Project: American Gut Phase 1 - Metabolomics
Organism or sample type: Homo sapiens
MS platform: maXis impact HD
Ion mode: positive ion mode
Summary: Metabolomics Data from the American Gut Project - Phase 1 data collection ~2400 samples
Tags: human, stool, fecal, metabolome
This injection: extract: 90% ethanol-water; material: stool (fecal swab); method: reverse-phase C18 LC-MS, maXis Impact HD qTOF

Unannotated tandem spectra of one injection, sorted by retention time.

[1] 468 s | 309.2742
Ion m/z:
97.1046; 122.0228; 123.1044; 143.1016; 165.1672; 167.1072; 205.8862; 238.9136; 270.2809; 273.1067; 292.1046; 293.2769; 304.7699
I(rel):
83; 91; 61; 54; 52; 46; 61; 100; 83; 35; 46; 35; 39

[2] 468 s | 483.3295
Ion m/z:
481.2697; 481.3496; 483.3337
I(rel):
3; 100; 14

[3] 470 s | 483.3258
Ion m/z:
191.1490; 223.1095; 409.4954; 481.3481; 483.3260
I(rel):
3; 2; 2; 100; 20

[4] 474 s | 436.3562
Ion m/z:
98.9843; 103.0385; 115.0723; 116.9950; 156.0105; 177.1572; 193.0689; 207.2122; 249.0067; 261.2508; 267.1234; 303.2495; 318.3113; 416.3597; 434.3847
I(rel):
100; 7; 5; 14; 6; 6; 7; 6; 8; 5; 8; 5; 5; 8; 7

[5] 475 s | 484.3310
Ion m/z:
85.0248; 89.0608; 95.0808; 107.0825; 109.1016; 133.0840; 139.1492; 166.0892; 171.1364; 217.1155; 221.1495; 227.2013; 230.1100; 232.1350; 267.2644; 269.2822; 311.2948; 312.3015; 324.2709; 338.3502; 377.1977; 481.3381
I(rel):
5; 4; 6; 4; 7; 14; 4; 8; 6; 4; 4; 10; 4; 6; 9; 4; 100; 29; 5; 4; 6; 6

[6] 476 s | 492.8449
Ion m/z:
87.0435; 89.0587; 102.0666; 133.0855; 155.0979; 171.1370; 177.1148; 188.1068; 199.1690; 227.2016; 267.2717; 283.2637; 297.2686; 311.2944; 312.2962; 484.3275
I(rel):
3; 13; 4; 17; 2; 9; 7; 2; 4; 4; 3; 3; 5; 100; 22; 3

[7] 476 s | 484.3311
Ion m/z:
83.0847; 89.0579; 95.0858; 123.1129; 125.0966; 133.0828; 146.0958; 171.1375; 177.1141; 188.1035; 195.1216; 210.1164; 227.1964; 267.2719; 276.1569; 309.2796; 311.1312; 311.2936; 312.2990; 481.2583; 481.3424; 482.3514
I(rel):
3; 4; 2; 4; 3; 4; 3; 11; 5; 5; 3; 4; 9; 4; 3; 3; 3; 100; 21; 5; 6; 4

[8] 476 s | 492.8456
Ion m/z:
89.0591; 95.0845; 102.0650; 133.0858; 155.1007; 171.1371; 177.1116; 199.1701; 221.1398; 227.2014; 265.1661; 297.2746; 311.2933; 312.2967
I(rel):
12; 4; 3; 17; 2; 6; 6; 2; 3; 5; 2; 3; 100; 14

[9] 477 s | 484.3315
Ion m/z:
89.0593; 95.0853; 109.1005; 113.1323; 133.0843; 144.0757; 166.0895; 177.1085; 188.1002; 210.1197; 227.1978; 265.1695; 267.2686; 311.2942; 312.2975; 351.2105
I(rel):
10; 2; 5; 2; 6; 4; 3; 3; 2; 3; 2; 2; 7; 100; 24; 2

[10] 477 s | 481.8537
Ion m/z:
83.0859; 89.0588; 90.0589; 133.0847; 171.1355; 175.0970; 177.1097; 188.1081; 227.1984; 267.2737; 311.2932; 312.2960; 313.3026; 333.1910; 334.1964; 340.2013; 377.2157; 443.2750; 463.3994; 479.2827; 479.3429; 480.3021
I(rel):
4; 16; 3; 9; 4; 3; 5; 3; 5; 8; 100; 18; 4; 3; 3; 3; 4; 3; 8; 7; 4; 4

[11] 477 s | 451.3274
Ion m/z:
89.0612; 97.1005; 98.9814; 99.0774; 107.0822; 111.0730; 131.0658; 132.0730; 133.0841; 155.0992; 168.1098; 171.1205; 177.1124; 193.0847; 227.2023; 267.2624; 311.2256; 311.2935; 312.2949; 331.3065; 352.7662; 372.2452
I(rel):
18; 4; 5; 3; 4; 3; 5; 4; 29; 4; 4; 4; 11; 3; 12; 7; 4; 100; 22; 5; 4; 4

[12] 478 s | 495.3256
Ion m/z:
83.0843; 85.1005; 87.0421; 89.0587; 95.0847; 133.0847; 177.1122; 221.1397; 265.1672; 267.2688; 311.2939; 312.2968; 313.3024; 493.3453; 495.3234
I(rel):
2; 3; 2; 22; 3; 27; 12; 4; 2; 6; 100; 28; 4; 2; 89

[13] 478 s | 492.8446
Ion m/z:
85.1017; 89.0592; 95.0864; 133.0854; 177.1102; 188.1085; 221.1403; 267.2724; 297.2832; 311.2946; 312.2993; 313.3024; 484.3326
I(rel):
2; 16; 4; 15; 13; 3; 4; 3; 4; 100; 22; 6; 4

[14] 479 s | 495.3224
Ion m/z:
81.0697; 87.0471; 89.0586; 97.0993; 109.1009; 125.1340; 133.0854; 155.0965; 166.0908; 177.1092; 178.1151; 199.1231; 221.1383; 265.1572; 309.2778; 311.2936; 312.2964; 313.2951; 327.2250; 362.2240; 495.3226
I(rel):
3; 3; 25; 3; 4; 3; 22; 4; 3; 13; 3; 4; 5; 4; 2; 100; 21; 4; 2; 2; 78

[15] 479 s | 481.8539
Ion m/z:
87.0426; 89.0602; 97.1000; 117.0906; 133.0844; 139.1528; 166.0896; 177.1098; 227.2030; 231.0760; 239.1457; 267.2782; 303.2340; 311.2950; 312.2985; 313.2933; 415.2615; 430.7561; 463.3958; 464.3926; 465.4324; 471.2888
I(rel):
5; 13; 4; 5; 8; 4; 9; 9; 6; 4; 5; 4; 4; 100; 27; 5; 4; 4; 20; 4; 5; 5

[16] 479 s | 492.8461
Ion m/z:
81.0692; 87.0438; 89.0594; 95.0865; 133.0855; 134.0915; 143.0961; 153.1305; 155.1045; 166.0927; 171.1381; 177.0826; 177.1104; 194.1964; 199.1201; 267.2622; 287.1484; 298.1756; 311.2355; 311.2950; 312.2995; 485.3103
I(rel):
3; 3; 13; 4; 32; 5; 3; 3; 3; 3; 3; 2; 11; 4; 5; 5; 3; 3; 2; 100; 26; 2

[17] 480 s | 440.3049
Ion m/z:
85.0259; 90.0533; 95.0828; 121.0986; 128.0239; 133.0846; 144.1027; 151.1420; 157.0614; 158.0591; 261.2613; 267.2733; 311.2919; 327.1937; 347.6999
I(rel):
12; 19; 17; 16; 15; 12; 15; 10; 17; 13; 15; 10; 100; 14; 11

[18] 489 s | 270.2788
Ion m/z:
252.2707; 270.2790
I(rel):
7; 100

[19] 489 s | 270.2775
Ion m/z:
83.0873; 95.0845; 143.0003; 270.2808
I(rel):
9; 5; 3; 100

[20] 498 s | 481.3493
Ion m/z:
80.0552; 133.0876; 161.1358; 177.1125; 195.1211; 198.9887; 207.1024; 227.2044; 244.1659; 256.2405; 268.1734; 311.2607; 311.3007; 363.0991; 371.7097; 421.3541; 465.3553; 467.1537; 477.9519; 479.3293; 479.4992; 481.3498
I(rel):
6; 6; 4; 5; 3; 4; 5; 5; 4; 5; 3; 3; 27; 5; 4; 4; 5; 4; 3; 15; 4; 100

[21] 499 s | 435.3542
Ion m/z:
98.9834; 116.9951; 119.0862; 133.0839; 155.0129; 164.9830; 178.9988; 203.1379; 213.0053; 214.9907; 255.2353; 267.1683; 281.2964; 283.2260; 284.0793; 296.0903; 311.2929; 312.2998; 373.1768; 417.3336; 433.3009; 435.3478
I(rel):
100; 9; 4; 3; 3; 4; 5; 4; 3; 3; 2; 4; 2; 4; 2; 2; 12; 7; 4; 2; 4; 4

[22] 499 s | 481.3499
Ion m/z:
87.0446; 198.0838; 226.2128; 227.2010; 279.2372; 283.2523; 301.1813; 311.2966; 312.2888; 313.2980; 332.0573; 421.2097; 421.3210; 478.3452; 479.2690; 479.3323; 481.3541
I(rel):
9; 6; 5; 8; 8; 6; 5; 7; 4; 5; 5; 4; 4; 4; 5; 7; 100

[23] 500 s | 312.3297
Ion m/z:
102.0900; 114.0908; 234.0555; 235.1988; 270.2796; 308.9031; 310.3054; 312.3271
I(rel):
7; 8; 10; 4; 4; 7; 5; 100

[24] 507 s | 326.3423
Ion m/z:
87.0421; 97.1025; 98.9839; 102.0865; 115.0552; 139.1096; 186.0957; 284.2480; 284.3000; 285.3000; 286.3072; 324.3346; 326.3443
I(rel):
7; 5; 5; 7; 5; 6; 5; 8; 47; 8; 9; 7; 100

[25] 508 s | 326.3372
Ion m/z:
127.1453; 153.1626; 268.2590; 278.8429; 282.3109; 284.2613; 284.2957; 285.3002; 286.2805; 286.3138; 307.2344; 324.3506; 326.3412
I(rel):
4; 4; 5; 4; 8; 3; 50; 14; 5; 5; 4; 5; 100

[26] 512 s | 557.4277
Ion m/z:
87.0434; 102.9990; 115.1078; 117.0903; 555.3882
I(rel):
3; 2; 4; 7; 100

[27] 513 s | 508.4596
Ion m/z:
85.0969; 97.0974; 117.0905; 133.0856; 135.1100; 161.1339; 169.1987; 177.1087; 229.0435; 255.2260; 283.2640; 310.8150; 311.2945; 312.2998; 339.2772; 339.3383; 491.4363; 492.4412; 505.2530; 505.8245; 506.4015; 506.4457
I(rel):
5; 4; 8; 3; 8; 6; 4; 4; 3; 7; 3; 3; 100; 20; 3; 6; 51; 13; 4; 4; 9; 6

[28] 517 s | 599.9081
Ion m/z:
87.0395; 95.0912; 98.9873; 99.0786; 115.1124; 118.0916; 133.0849; 149.0161; 159.1153; 173.1500; 176.0989; 183.1735; 200.1895; 209.1960; 227.2005; 228.2071; 255.2295; 279.2321; 351.2153; 395.2767; 597.4149; 597.4471
I(rel):
5; 4; 7; 4; 5; 4; 4; 4; 4; 4; 4; 6; 4; 4; 100; 13; 8; 4; 4; 4; 8; 7

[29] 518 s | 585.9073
Ion m/z:
81.0301; 81.0714; 85.0991; 86.0619; 89.0599; 117.0543; 133.0854; 176.1487; 183.1695; 184.1794; 199.1683; 227.1995; 228.2004; 255.2348; 283.2677; 301.2704; 309.2845; 311.2925; 399.2834; 583.4171; 583.9261; 585.9059
I(rel):
2; 2; 3; 5; 5; 3; 2; 2; 2; 3; 5; 100; 12; 9; 5; 3; 5; 4; 2; 5; 5; 10

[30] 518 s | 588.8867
Ion m/z:
89.0586; 109.1012; 131.0710; 133.0860; 183.1782; 199.1725; 227.1995; 228.2028; 255.2339; 256.2344; 309.1839; 309.2776; 311.2970; 359.2703; 389.2489; 559.1595; 577.9090; 585.4386; 585.9117; 586.4229; 586.9057; 588.8872
I(rel):
5; 5; 3; 6; 5; 4; 100; 13; 5; 2; 3; 4; 6; 3; 3; 3; 3; 11; 25; 12; 6; 44

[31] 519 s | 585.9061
Ion m/z:
89.0569; 113.0567; 115.0726; 115.1088; 117.0895; 123.1185; 157.9249; 171.1364; 177.1123; 183.1743; 199.1336; 227.2014; 228.2027; 255.2346; 309.2756; 311.2911; 323.2050; 345.3488; 467.8245; 582.9194; 583.4116; 585.9105
I(rel):
5; 3; 5; 3; 7; 3; 3; 3; 4; 8; 4; 100; 11; 4; 3; 3; 3; 3; 3; 5; 6; 20

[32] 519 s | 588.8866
Ion m/z:
85.1003; 86.0608; 87.0417; 99.0842; 117.0548; 117.0902; 183.1732; 199.1685; 206.1479; 227.2001; 228.2019; 255.2388; 309.2775; 310.3107; 323.7186; 348.2476; 585.9072; 586.4188; 586.8602; 586.9158; 587.0164; 588.8861
I(rel):
4; 7; 4; 3; 3; 5; 4; 4; 3; 100; 17; 3; 6; 7; 3; 3; 19; 15; 3; 6; 3; 31

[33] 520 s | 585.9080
Ion m/z:
89.0580; 115.0734; 117.0568; 133.0854; 175.1321; 183.1718; 199.1676; 221.8118; 227.2007; 228.2030; 244.1455; 255.2251; 309.2856; 323.2131; 369.2478; 444.2663; 486.3113; 545.1020; 582.8832; 583.9205; 585.9076
I(rel):
3; 3; 2; 4; 2; 3; 4; 3; 100; 24; 2; 2; 2; 4; 3; 2; 4; 3; 2; 4; 19

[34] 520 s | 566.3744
Ion m/z:
89.0599; 117.0605; 117.0903; 131.0671; 177.1137; 199.1638; 227.1998; 228.2045; 229.2054; 241.1318; 247.2483; 271.1490; 282.2741; 283.2595; 310.3063; 311.2936; 312.3190; 323.6852; 552.2081; 563.8947; 564.3947; 566.3740
I(rel):
6; 2; 4; 2; 3; 4; 100; 14; 4; 2; 2; 2; 8; 2; 7; 12; 3; 2; 2; 7; 9; 67

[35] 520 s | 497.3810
Ion m/z:
87.0423; 98.9840; 160.0776; 161.0766; 203.1258; 227.0856; 229.2293; 254.0098; 255.2349; 263.2837; 273.8035; 289.1486; 298.2876; 299.0940; 313.2904; 326.8690; 340.3602; 439.3286; 494.5708; 495.2996; 495.5821; 497.3811
I(rel):
4; 12; 8; 5; 3; 3; 6; 3; 3; 3; 3; 3; 3; 4; 4; 5; 3; 3; 14; 3; 6; 100

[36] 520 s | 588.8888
Ion m/z:
85.1023; 117.0902; 171.1401; 173.1506; 175.1309; 183.1691; 199.1455; 199.1699; 204.1813; 227.2003; 228.2047; 229.2051; 233.1737; 255.2314; 301.6960; 310.3107; 558.0175; 585.9106; 586.0364; 586.4058; 586.9092; 588.8891
I(rel):
7; 7; 10; 5; 6; 6; 7; 9; 5; 85; 16; 5; 7; 11; 6; 5; 5; 20; 7; 25; 14; 100

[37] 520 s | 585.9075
Ion m/z:
117.0915; 175.1371; 183.1716; 199.1649; 214.1482; 221.1615; 227.1998; 228.2070; 244.1476; 255.2280; 267.1736; 283.2599; 301.1981; 309.1924; 369.0153; 375.2365; 389.2560; 395.8029; 558.0112; 582.8584; 583.4247; 585.9047
I(rel):
12; 4; 8; 5; 3; 3; 100; 12; 3; 9; 3; 7; 4; 3; 3; 4; 4; 3; 3; 4; 7; 22

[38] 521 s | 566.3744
Ion m/z:
89.0637; 133.0837; 159.1120; 177.1152; 177.1464; 199.1703; 200.1468; 227.1705; 227.1989; 228.2044; 233.1715; 255.2358; 257.7635; 281.2915; 282.2821; 310.2295; 311.2956; 312.2983; 552.2045; 563.8913; 564.3906; 566.3738
I(rel):
3; 4; 3; 5; 3; 7; 3; 7; 100; 14; 3; 5; 4; 3; 11; 3; 11; 4; 3; 7; 10; 86

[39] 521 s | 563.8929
Ion m/z:
89.0583; 95.0875; 133.0851; 163.1526; 177.1155; 183.1738; 227.1508; 227.1997; 228.2040; 240.8257; 255.2261; 265.1671; 282.2810; 310.3107; 311.2939; 323.7068; 327.3325; 377.2697; 557.9145; 561.3188; 562.3340; 563.8995
I(rel):
5; 4; 4; 4; 6; 3; 3; 100; 9; 3; 12; 4; 6; 10; 4; 3; 5; 3; 3; 5; 4; 22

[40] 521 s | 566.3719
Ion m/z:
95.0824; 117.0632; 125.0973; 200.1231; 227.1996; 227.8095; 228.2061; 241.1779; 255.2325; 276.1505; 282.2661; 282.2901; 309.3197; 310.3084; 311.2971; 312.2916; 327.3266; 459.3315; 563.8944; 564.4015; 564.4528; 566.3730
I(rel):
4; 2; 2; 2; 79; 2; 19; 2; 5; 2; 3; 6; 3; 5; 11; 3; 2; 2; 17; 11; 5; 100

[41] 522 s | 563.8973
Ion m/z:
83.0840; 95.0832; 132.9046; 133.0826; 199.1655; 206.1285; 227.2004; 228.1998; 246.8706; 255.2311; 272.2358; 282.2779; 282.3095; 283.2640; 310.3102; 311.2947; 312.3010; 402.1108; 555.8807; 561.3234; 562.3282; 563.8961
I(rel):
6; 4; 3; 4; 4; 3; 100; 13; 3; 6; 3; 11; 3; 3; 14; 16; 5; 3; 4; 13; 8; 27

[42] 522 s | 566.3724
Ion m/z:
89.0582; 95.0879; 117.0901; 199.1683; 227.2002; 228.2056; 229.2079; 255.2271; 282.2771; 283.2703; 284.2618; 287.1494; 309.3245; 310.3565; 311.3028; 323.2160; 552.5510; 563.8934; 564.2313; 564.3488; 564.3933; 566.3738
I(rel):
3; 3; 3; 9; 46; 10; 4; 4; 13; 3; 3; 3; 4; 2; 5; 3; 2; 7; 3; 3; 11; 100

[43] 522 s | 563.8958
Ion m/z:
85.0995; 87.0433; 117.0892; 159.1231; 171.1357; 183.1740; 199.1686; 227.2000; 228.2032; 229.2006; 255.2347; 279.1845; 282.2761; 283.2572; 299.2974; 310.3061; 311.2918; 507.3067; 561.3212; 561.3819; 562.3732; 563.8922
I(rel):
4; 5; 4; 4; 4; 9; 4; 100; 18; 7; 5; 4; 11; 5; 4; 11; 10; 4; 14; 4; 5; 25

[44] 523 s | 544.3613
Ion m/z:
78.0752; 95.0850; 115.0761; 171.1382; 176.1474; 183.1705; 199.1729; 225.0577; 227.2009; 228.2048; 229.1989; 255.2327; 309.1904; 311.2914; 345.2242; 440.8148; 528.4376; 533.8733; 541.8884; 542.3970; 542.4697; 544.3606
I(rel):
3; 3; 3; 7; 2; 3; 3; 2; 69; 7; 2; 4; 4; 3; 2; 3; 3; 2; 3; 6; 2; 100

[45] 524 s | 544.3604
Ion m/z:
81.0684; 85.0641; 89.0567; 171.1009; 173.1324; 175.1280; 199.1718; 227.1996; 227.2549; 228.2085; 229.2031; 238.2551; 244.1663; 254.2104; 257.2717; 331.2092; 352.9384; 373.8148; 443.2674; 541.5162; 542.3617; 544.3586
I(rel):
4; 5; 5; 6; 5; 10; 12; 44; 6; 12; 9; 4; 5; 4; 4; 5; 4; 7; 5; 9; 4; 100

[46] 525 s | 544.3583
Ion m/z:
117.0865; 161.1171; 175.1335; 183.1795; 186.1202; 199.1704; 227.2002; 228.2006; 255.2375; 263.8298; 301.2008; 309.7169; 311.2932; 359.2815; 435.8209; 485.3016; 494.0063; 496.0188; 503.2504; 541.8943; 542.3833; 544.3586
I(rel):
3; 4; 5; 6; 4; 3; 38; 7; 11; 3; 3; 4; 3; 5; 4; 4; 3; 4; 3; 4; 9; 100

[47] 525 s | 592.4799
Ion m/z:
101.0962; 115.1096; 117.0907; 118.0947; 171.1386; 173.1533; 174.1430; 175.1352; 199.1687; 200.1751; 227.1989; 228.2041; 255.2291; 256.2363; 291.2164; 309.3325; 310.3100; 311.2924; 328.3396; 339.3257; 576.4420; 592.4766
I(rel):
3; 5; 16; 3; 38; 4; 3; 4; 100; 9; 93; 13; 48; 8; 3; 3; 14; 35; 3; 16; 3; 42

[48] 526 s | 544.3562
Ion m/z:
95.0870; 117.0914; 124.0785; 175.1364; 186.1186; 199.1704; 227.2015; 228.1943; 233.1769; 234.1795; 255.2316; 257.2654; 261.2577; 283.2646; 287.1639; 311.2905; 366.3804; 447.3240; 541.3710; 541.4460; 541.8802; 544.3607
I(rel):
7; 7; 7; 5; 5; 9; 23; 8; 5; 5; 10; 5; 5; 7; 6; 8; 7; 6; 5; 9; 7; 100

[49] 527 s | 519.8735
Ion m/z:
88.0470; 95.0843; 96.0890; 126.1379; 163.1464; 183.1735; 199.0977; 227.1984; 228.2030; 255.2303; 289.1703; 299.0691; 311.2960; 359.2706; 383.1968; 427.2658; 447.3124; 477.1801; 479.3324; 503.3060; 518.3543; 519.8791
I(rel):
27; 28; 25; 40; 21; 40; 31; 100; 30; 26; 26; 29; 81; 29; 23; 21; 50; 28; 31; 23; 22; 29

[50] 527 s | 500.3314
Ion m/z:
83.0834; 87.0467; 95.0867; 137.0024; 156.1366; 167.1777; 171.0116; 171.1384; 187.0217; 210.1676; 227.1523; 227.2002; 229.2084; 243.2471; 245.9867; 263.2343; 342.8295; 437.4381; 450.4082; 476.4106; 497.3065; 500.3343
I(rel):
7; 7; 11; 6; 5; 8; 6; 8; 6; 9; 6; 100; 6; 8; 10; 5; 7; 6; 8; 8; 9; 55

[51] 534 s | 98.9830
Ion m/z:
80.9727; 98.9832
I(rel):
11; 100

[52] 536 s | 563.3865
Ion m/z:
81.0330; 85.1048; 132.1007; 137.1116; 145.1036; 181.1601; 215.1422; 247.2153; 281.2950; 282.2779; 283.2766; 299.3058; 309.3174; 310.3083; 311.3101; 327.3304; 339.3273; 341.2464; 360.8454; 373.2669; 560.3834; 561.3217
I(rel):
10; 11; 9; 8; 16; 7; 14; 9; 10; 100; 30; 14; 9; 48; 10; 12; 8; 8; 8; 9; 12; 60

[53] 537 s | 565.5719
Ion m/z:
89.0594; 117.0904; 186.1192; 227.2029; 281.2943; 282.2798; 283.2809; 287.1941; 309.3304; 310.3081; 312.2977; 327.3408; 353.2213; 371.2693; 409.7757; 527.3516; 549.0085; 562.3282; 562.4030; 563.3346; 563.4005; 565.5687
I(rel):
11; 19; 15; 11; 20; 67; 48; 12; 45; 100; 16; 19; 14; 12; 10; 11; 11; 19; 9; 20; 20; 76

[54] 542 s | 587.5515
Ion m/z:
115.1113; 117.0628; 118.0871; 124.0723; 133.0712; 146.1007; 157.1031; 177.9630; 201.9143; 213.1449; 217.2017; 227.2069; 255.2352; 257.1656; 273.1913; 320.2325; 414.9518; 417.8036; 529.4717; 584.8945; 586.0399; 587.5552
I(rel):
10; 11; 11; 12; 10; 8; 13; 8; 8; 13; 8; 21; 18; 9; 11; 9; 13; 9; 11; 10; 13; 100

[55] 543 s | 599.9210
Ion m/z:
81.0297; 87.0438; 101.0618; 117.0887; 166.0905; 171.1335; 175.0812; 186.1221; 214.0090; 227.1991; 228.2101; 229.1443; 255.2303; 256.2293; 359.7276; 553.4292; 558.0281; 581.4104; 591.4251; 596.3915; 597.4418; 599.9230
I(rel):
9; 15; 7; 7; 6; 11; 7; 8; 6; 80; 6; 9; 100; 19; 7; 10; 7; 6; 7; 10; 24; 85

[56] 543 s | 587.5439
Ion m/z:
81.0313; 115.1084; 137.1121; 186.0723; 199.1711; 208.1381; 215.1317; 227.2084; 229.2024; 255.2279; 287.9477; 305.1833; 330.1956; 413.2912; 428.3716; 469.8540; 540.4326; 558.0333; 585.4339; 585.4725; 586.0381; 587.5444
I(rel):
11; 18; 11; 9; 15; 10; 16; 18; 9; 14; 9; 10; 9; 9; 8; 8; 9; 15; 15; 28; 10; 100

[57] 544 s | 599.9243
Ion m/z:
90.0613; 95.0852; 98.9829; 115.1114; 117.0900; 133.0870; 183.1721; 186.1217; 199.1709; 207.1145; 227.1998; 230.1588; 255.2312; 256.2316; 266.1648; 283.2664; 291.2162; 585.1622; 590.3728; 597.4507; 597.9443; 599.9260
I(rel):
16; 11; 9; 9; 26; 10; 11; 13; 9; 11; 100; 8; 95; 21; 8; 15; 10; 8; 8; 31; 12; 49

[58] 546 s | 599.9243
Ion m/z:
87.0425; 95.0868; 101.0590; 117.0900; 157.1214; 197.0117; 215.1485; 221.1501; 227.1994; 228.1980; 255.2328; 256.2317; 258.2668; 283.2627; 333.1845; 435.3665; 567.0153; 589.4539; 597.3854; 597.4397; 597.9392; 599.9189
I(rel):
11; 13; 7; 14; 5; 5; 7; 5; 100; 7; 79; 9; 6; 7; 6; 7; 6; 5; 9; 12; 15; 70

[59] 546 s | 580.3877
Ion m/z:
81.0672; 117.0904; 133.0637; 175.1308; 183.1773; 215.1433; 227.1990; 228.2046; 255.2338; 271.1829; 273.1818; 325.0280; 411.1854; 488.3271; 577.3895; 577.9161; 578.4084; 580.3916
I(rel):
4; 13; 4; 19; 7; 8; 47; 18; 40; 4; 13; 5; 5; 4; 4; 18; 29; 100

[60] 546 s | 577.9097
Ion m/z:
81.0332; 87.0456; 93.0699; 95.0825; 117.0895; 175.1321; 199.1662; 227.1975; 228.2066; 244.1640; 255.2301; 256.2360; 281.2965; 283.2668; 301.2042; 310.3089; 371.2322; 384.2876; 497.1352; 575.3684; 576.3495; 577.9135
I(rel):
13; 24; 12; 19; 67; 39; 17; 100; 14; 16; 59; 16; 15; 14; 13; 17; 16; 13; 12; 24; 13; 38

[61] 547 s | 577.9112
Ion m/z:
81.0318; 99.0837; 117.0902; 118.0923; 143.1141; 175.1299; 177.0792; 185.1543; 186.1275; 203.1363; 227.1998; 233.1737; 244.1651; 255.2328; 273.1837; 291.2234; 311.3141; 395.0902; 575.3765; 575.9432; 576.3799; 577.9094
I(rel):
21; 25; 30; 13; 15; 45; 15; 13; 24; 14; 100; 17; 22; 77; 19; 20; 13; 18; 36; 18; 54; 53

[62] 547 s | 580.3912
Ion m/z:
81.0296; 87.0436; 99.0770; 117.0898; 142.1202; 175.1330; 215.1511; 227.2003; 228.1922; 233.1713; 247.8372; 255.2273; 256.2359; 279.6884; 280.2559; 282.2818; 283.2641; 310.3138; 577.9108; 577.9949; 578.4153; 580.3909
I(rel):
3; 8; 3; 9; 3; 4; 5; 22; 3; 7; 3; 22; 5; 3; 3; 5; 3; 3; 12; 3; 9; 100

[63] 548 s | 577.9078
Ion m/z:
81.0328; 117.0912; 157.0691; 175.1318; 177.1112; 186.1233; 215.1448; 216.1495; 227.1992; 228.2030; 246.0650; 255.2322; 255.8412; 273.1936; 296.2588; 337.2271; 423.1904; 556.3712; 563.3987; 575.3883; 576.3786; 577.9018
I(rel):
13; 47; 12; 48; 12; 29; 37; 12; 100; 23; 13; 60; 14; 12; 17; 12; 14; 13; 13; 43; 15; 22
